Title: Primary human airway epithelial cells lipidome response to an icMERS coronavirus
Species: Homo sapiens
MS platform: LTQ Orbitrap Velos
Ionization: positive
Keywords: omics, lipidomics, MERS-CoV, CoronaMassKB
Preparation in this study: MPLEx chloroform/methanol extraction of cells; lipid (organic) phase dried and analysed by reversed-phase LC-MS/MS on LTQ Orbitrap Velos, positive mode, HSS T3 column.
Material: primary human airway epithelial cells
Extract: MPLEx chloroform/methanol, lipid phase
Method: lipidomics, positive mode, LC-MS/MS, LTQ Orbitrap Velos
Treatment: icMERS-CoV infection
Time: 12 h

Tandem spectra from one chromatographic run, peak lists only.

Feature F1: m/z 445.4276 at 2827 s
+++, >30% at m/z 387.375.
++, 5-30% at m/z 132.138, 314.341.

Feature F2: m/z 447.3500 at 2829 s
+++, >30% at m/z 141.078, 289.150, 307.201, 388.465, 389.457.
++, 5-30% at m/z 85.106, 167.031, 429.430, 431.168.
+, <5% at m/z 132.173, 149.101, 288.254, 315.387, 430.497.

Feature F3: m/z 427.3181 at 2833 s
+++, >30% at m/z 269.132, 315.267, 368.456, 369.440, 409.392.
++, 5-30% at m/z 129.041, 185.150, 217.117, 287.335, 297.306, 339.412, 367.676, 371.366, 410.386.

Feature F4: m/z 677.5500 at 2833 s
+++, >30% at m/z 184.073.
++, 5-30% at m/z 185.077, 186.077.
+, <5% at m/z 125.000.

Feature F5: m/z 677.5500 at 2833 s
+++, >30% at m/z 184.042, 185.022.
++, 5-30% at m/z 186.008, 659.634.
+, <5% at m/z 658.639.

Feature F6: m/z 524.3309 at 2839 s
+++, >30% at m/z 268.133, 429.276.
++, 5-30% at m/z 167.080, 207.155, 221.145, 233.152, 235.149, 300.288, 311.251, 325.227, 351.202, 489.381, 505.583, 507.549.

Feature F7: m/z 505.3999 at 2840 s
+++, >30% at m/z 118.051, 487.470.
++, 5-30% at m/z 119.097, 387.431, 393.335, 445.368, 447.402, 448.457, 449.460, 469.506, 488.503, 497.126.
+, <5% at m/z 459.546, 489.207.

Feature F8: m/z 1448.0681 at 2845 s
+++, >30% at m/z 746.681, 781.706, 1110.092, 1289.913, 1388.933, 1430.202.
++, 5-30% at m/z 342.817, 423.051, 887.654, 1123.889, 1156.128, 1191.285, 1355.659, 1387.099.

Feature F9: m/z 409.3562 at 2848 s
+++, >30% at m/z 391.460.
++, 5-30% at m/z 335.349, 373.461, 392.422.
+, <5% at m/z 95.042, 109.113, 123.136, 125.065, 191.231, 283.353, 297.054, 349.427, 365.436, 381.448.

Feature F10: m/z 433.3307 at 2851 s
+++, >30% at m/z 127.116, 141.140, 275.088, 289.089.
++, 5-30% at m/z 99.047, 148.998, 293.314, 307.206, 320.989, 322.998, 415.481, 416.480.
+, <5% at m/z 275.767, 387.453.

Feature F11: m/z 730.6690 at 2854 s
+++, >30% at m/z 184.028, 340.135, 712.627, 713.641.
++, 5-30% at m/z 185.102, 339.311, 341.092, 392.302, 589.754, 670.654, 671.500, 672.582, 679.346, 695.643.

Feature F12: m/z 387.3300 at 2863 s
+++, >30% at m/z 267.283.
++, 5-30% at m/z 97.118, 105.081, 111.118, 249.258, 369.395.
+, <5% at m/z 95.125, 109.109, 123.136, 137.154, 151.112, 268.080.

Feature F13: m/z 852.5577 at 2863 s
+++, >30% at m/z 737.899, 834.713, 835.741.
++, 5-30% at m/z 387.432, 561.361, 575.877, 590.598, 598.739, 607.812, 692.719, 708.556, 754.096, 776.801, 792.796.

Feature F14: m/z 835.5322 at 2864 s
+++, >30% at m/z 475.348, 479.273, 497.299, 817.747.
++, 5-30% at m/z 356.147, 357.186, 499.335, 503.173, 575.628, 636.655, 672.858, 776.828, 805.891, 818.818.

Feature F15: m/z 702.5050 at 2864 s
+++, >30% at m/z 184.062.
++, 5-30% at m/z 314.390, 315.382, 684.474.
+, <5% at m/z 364.409, 642.619, 685.643.

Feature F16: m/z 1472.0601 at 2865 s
+++, >30% at m/z 697.666, 698.592, 699.710.
++, 5-30% at m/z 514.584, 515.563, 516.717, 638.501, 639.596, 640.522.
+, <5% at m/z 492.865, 700.581, 1116.159, 1374.463, 1453.999.

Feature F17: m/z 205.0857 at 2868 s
+++, >30% at m/z 94.034, 135.117, 149.132, 187.113.

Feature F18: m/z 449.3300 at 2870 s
+++, >30% at m/z 309.319, 431.488.
++, 5-30% at m/z 123.161, 141.128, 142.167, 150.135, 289.220, 290.226, 291.292, 307.332, 308.286, 329.355, 391.440, 433.186.

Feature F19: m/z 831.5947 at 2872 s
+++, >30% at m/z 184.073, 283.019.
++, 5-30% at m/z 549.488.
+, <5% at m/z 116.921, 130.160, 172.007, 180.812, 230.984, 334.095, 364.909, 415.956, 537.027.

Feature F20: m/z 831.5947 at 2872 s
+++, >30% at m/z 283.034, 493.335, 495.446, 571.679, 813.701.
++, 5-30% at m/z 184.121, 469.653, 494.378, 549.665, 611.622, 646.624, 773.765, 795.744, 814.641.

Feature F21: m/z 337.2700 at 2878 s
+++, >30% at m/z 245.257, 263.274.
++, 5-30% at m/z 83.064, 95.074, 121.094, 135.137, 137.138, 147.160, 149.095, 161.193, 165.160, 319.334.
+, <5% at m/z 111.147, 189.163.

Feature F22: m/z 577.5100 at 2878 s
+++, >30% at m/z 339.349, 340.340, 341.335.
++, 5-30% at m/z 219.201, 237.253, 238.238, 239.249, 265.274, 266.263, 319.239, 320.297, 322.333, 502.570, 559.586.

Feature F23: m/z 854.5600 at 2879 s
+++, >30% at m/z 739.797, 795.722, 836.122, 836.787, 837.783.
++, 5-30% at m/z 361.445, 549.572, 617.581, 669.843, 714.694, 767.749, 790.894, 796.721, 807.900.

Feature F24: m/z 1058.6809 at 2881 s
+++, >30% at m/z 572.653, 896.779.
++, 5-30% at m/z 554.677, 734.609, 1041.027, 1042.047.
+, <5% at m/z 573.283, 582.536, 716.953, 804.837, 838.852, 897.544, 958.727, 984.718.

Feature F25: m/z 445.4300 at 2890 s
+++, >30% at m/z 132.138, 314.342, 387.375.
++, 5-30% at m/z 427.357.
+, <5% at m/z 119.049.

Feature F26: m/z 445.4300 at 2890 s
+++, >30% at m/z 387.427.
++, 5-30% at m/z 132.099, 314.370, 427.400, 429.135.
+, <5% at m/z 388.300, 403.395.

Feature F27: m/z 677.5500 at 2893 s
+++, >30% at m/z 184.073.
++, 5-30% at m/z 185.077, 186.077.
+, <5% at m/z 125.000.

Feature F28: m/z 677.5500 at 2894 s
+++, >30% at m/z 184.096, 185.081.
++, 5-30% at m/z 186.069, 659.700.
+, <5% at m/z 555.617, 621.581.

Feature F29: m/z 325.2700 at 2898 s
+++, >30% at m/z 233.236, 251.261, 307.297.
++, 5-30% at m/z 95.112, 111.126, 121.163, 135.073, 137.152, 149.155, 163.204, 177.214, 221.104, 247.254, 289.358.

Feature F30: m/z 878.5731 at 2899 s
+++, >30% at m/z 287.066, 860.832.
++, 5-30% at m/z 554.576, 594.468, 597.482, 605.737, 615.531, 618.757, 622.786, 679.600, 755.108, 773.832, 798.150, 861.797.
